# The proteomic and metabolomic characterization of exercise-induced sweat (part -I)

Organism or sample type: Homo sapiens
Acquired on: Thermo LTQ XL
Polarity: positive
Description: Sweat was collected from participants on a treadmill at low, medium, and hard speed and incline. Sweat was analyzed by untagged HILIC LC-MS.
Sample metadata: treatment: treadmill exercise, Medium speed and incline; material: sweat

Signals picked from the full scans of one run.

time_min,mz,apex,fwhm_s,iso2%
0.06,195.123,1.3e5,4,-
0.06,186.854,1.2e5,2,-
0.13,72.081,9.9e4,1,-
0.13,83.060,1.2e5,2,-
0.21,73.076,1.2e5,4,-
0.22,217.103,1.1e5,2,-
0.31,124.086,1.2e5,3,-
0.35,75.100,7.4e4,2,-
0.37,87.091,1.4e5,1,-
0.41,195.123,1.1e5,3,-
0.44,217.104,1.3e5,2,-
0.44,87.092,1.1e5,7,-
0.47,75.100,1.2e5,3,-
0.52,86.096,9.5e4,1,-
0.56,90.055,1.3e5,2,-
0.57,508.457,1.0e5,2,-
0.63,314.218,1.2e5,2,-
0.68,87.092,1.2e5,1,-
0.73,87.091,1.2e5,3,-
0.74,185.128,1.2e5,1,-
0.76,90.055,1.0e5,1,-
0.78,124.087,1.1e5,4,-
0.79,72.081,8.2e4,1,-
0.80,90.055,1.2e5,1,-
0.83,87.091,1.2e5,7,-
0.87,81.988,1.3e5,2,-
0.91,186.851,1.4e5,1,-
0.92,72.080,8.5e4,2,-
0.93,87.091,1.2e5,2,-
0.97,86.096,9.6e4,1,-
0.97,102.066,1.2e5,1,-
0.97,83.060,8.1e4,1,-
1.04,73.076,9.2e4,3,-
1.07,124.087,1.2e5,6,-
1.14,72.081,1.2e5,1,-
1.15,212.150,1.3e5,1,-
1.18,212.148,1.1e5,1,-
1.19,86.096,1.3e5,3,-
1.26,181.037,1.3e5,3,-
1.29,86.096,9.0e4,3,-
1.31,74.060,1.1e5,4,-
1.33,186.888,1.2e5,2,-
1.35,302.290,8.9e4,1,-
1.39,90.055,8.8e4,1,-
1.40,83.060,9.9e4,2,-
1.46,83.060,9.4e4,3,-
1.47,124.087,1.2e5,2,-
1.58,75.100,8.0e4,1,-
1.58,90.055,1.1e5,2,-
1.59,124.086,1.2e5,2,-
1.61,72.080,9.7e4,1,-
1.63,90.055,8.8e4,1,-
1.65,124.087,1.4e5,1,-
1.66,86.096,9.1e4,1,-
1.67,186.880,1.3e5,1,-
1.72,72.081,1.2e5,2,-
1.72,90.054,9.8e4,1,-
1.74,73.076,9.6e4,1,-
1.74,86.096,8.6e4,1,-
1.75,124.087,1.1e5,3,-
1.87,124.086,1.2e5,3,-
1.91,87.092,1.3e5,2,-
1.96,87.092,1.2e5,8,-
1.97,83.060,1.2e5,2,-
2.01,90.055,1.1e5,4,-
2.06,124.086,1.1e5,8,-
2.08,90.055,9.4e4,2,-
2.09,87.091,1.2e5,2,-
2.13,83.060,1.0e5,1,-
2.14,186.860,1.2e5,1,-
2.19,409.154,9.3e4,1,-
2.25,90.055,1.3e5,2,-
2.35,124.087,1.1e5,4,-
2.41,90.091,1.4e5,4,-
2.42,409.153,1.2e5,3,-
2.45,75.100,8.9e4,1,-
2.46,124.087,1.2e5,2,-
2.47,139.050,1.1e5,3,-
2.51,90.091,1.1e5,1,-
2.55,87.091,1.3e5,10,-
2.56,139.050,1.2e5,2,-
2.58,70.065,9.5e4,2,-
2.58,124.087,1.1e5,2,-
2.59,217.105,1.3e5,2,-
2.60,86.096,9.7e4,3,-
2.61,61.039,1.3e5,5,-
2.63,186.887,1.2e5,1,-
2.65,124.086,1.0e5,5,-
2.66,90.091,1.2e5,3,-
2.67,70.065,1.0e5,2,-
2.71,409.153,1.1e5,4,-
2.72,87.091,1.3e5,6,-
2.73,61.039,1.3e5,5,-
2.73,90.055,1.3e5,3,-
2.73,75.100,1.1e5,2,-
2.73,124.086,9.7e4,1,-
2.75,139.050,1.2e5,1,-
2.77,90.055,1.2e5,1,-
2.79,87.092,1.2e5,1,-
2.84,195.124,1.1e5,1,-
2.84,61.039,1.1e5,1,-
2.85,174.013,9.7e4,2,-
2.93,90.055,9.9e4,3,-
2.94,409.147,1.3e5,2,-
3.03,73.076,9.9e4,2,-
3.04,186.878,1.3e5,1,-
3.07,61.039,1.2e5,1,-
3.08,186.872,1.4e5,1,-
3.09,427.155,9.8e4,1,-
3.10,90.091,9.6e4,1,-
3.12,124.087,1.2e5,4,-
3.13,87.091,1.0e5,3,-
3.13,61.039,9.0e4,2,-
3.18,87.091,1.1e5,3,-
3.19,139.050,1.1e5,5,-
3.21,90.055,1.1e5,1,-
3.22,73.076,9.0e4,2,-
3.25,90.055,1.2e5,3,-
3.26,83.060,8.8e4,2,-
3.27,73.076,8.9e4,1,-
3.30,87.092,1.2e5,2,-
3.32,124.087,1.1e5,1,-
3.35,73.076,8.2e4,2,-
3.36,217.104,9.3e4,1,-
3.38,87.091,1.3e5,4,-
3.39,186.864,1.3e5,1,-
3.42,90.055,1.2e5,1,-
3.42,84.911,1.1e5,5,-
3.42,122.080,1.0e5,2,-
3.43,427.159,1.3e5,3,-
3.43,139.050,9.3e4,2,-
3.44,125.937,1.2e5,4,-
3.45,217.105,1.1e5,2,-
3.46,204.124,1.3e5,2,-
3.46,124.086,9.5e4,2,-
3.49,61.039,1.1e5,4,-
3.53,90.055,1.3e5,8,-
3.54,86.096,1.2e5,2,-
3.56,124.087,1.1e5,2,-
3.58,87.092,1.1e5,1,-
3.59,86.096,1.1e5,1,-
3.60,73.076,1.3e5,3,-
3.68,90.055,1.1e5,2,-
3.69,195.123,1.1e5,1,-
3.79,90.055,1.1e5,7,-
3.79,195.121,9.9e4,2,-
3.82,80.986,9.2e4,1,-
3.89,72.081,1.2e5,5,-
3.92,292.844,1.3e5,4,-
3.94,90.055,1.3e5,3,-
3.95,156.072,1.2e5,5,-
3.95,124.087,1.0e5,1,-
3.97,79.996,1.3e5,2,-
3.97,292.845,1.3e5,2,-
4.00,72.080,1.1e5,4,-
4.00,62.060,1.0e5,1,-
4.05,80.986,1.2e5,1,-
4.11,124.922,1.1e5,2,-
4.15,86.096,1.3e5,7,-
4.16,72.081,1.1e5,10,-
4.19,186.862,1.3e5,2,-
4.19,75.100,9.6e4,1,-
4.20,124.087,1.0e5,1,-
4.20,268.020,1.2e5,3,-
4.20,105.042,1.1e5,5,-
4.22,174.085,1.1e5,3,-
4.27,90.055,9.5e4,3,-
4.27,183.085,8.7e4,1,-
4.38,90.055,1.2e5,2,-
4.41,87.091,8.0e4,2,-
4.42,195.122,9.6e4,1,-
4.47,73.076,1.2e5,1,-
4.48,72.081,1.2e5,3,-
4.51,124.087,1.2e5,4,-
4.53,195.123,1.0e5,2,-
4.56,176.140,1.2e5,1,-
4.56,72.080,9.5e4,2,-
4.58,86.096,9.8e4,1,-
4.64,78.031,1.3e5,2,-
4.69,160.968,1.1e5,1,-
4.73,74.060,1.2e5,2,-
4.80,242.925,9.8e4,1,-
4.84,295.943,1.0e5,1,-
4.87,74.060,1.1e5,2,-
4.99,87.091,1.0e5,3,-
4.99,195.123,1.0e5,1,-
5.00,124.100,1.3e5,18,-
5.00,72.080,1.3e5,2,-
5.03,73.076,9.1e4,2,-
5.08,86.096,9.0e4,2,-
5.10,73.076,1.2e5,3,-
5.14,62.060,1.2e5,3,-
5.14,217.104,8.6e4,1,-
5.16,86.096,1.1e5,1,-
5.16,90.091,1.3e5,3,-
5.18,75.100,8.6e4,2,-
5.18,195.122,1.1e5,5,-
5.19,72.081,1.1e5,2,-
5.19,124.087,1.0e5,2,-
5.20,125.076,1.3e5,3,-
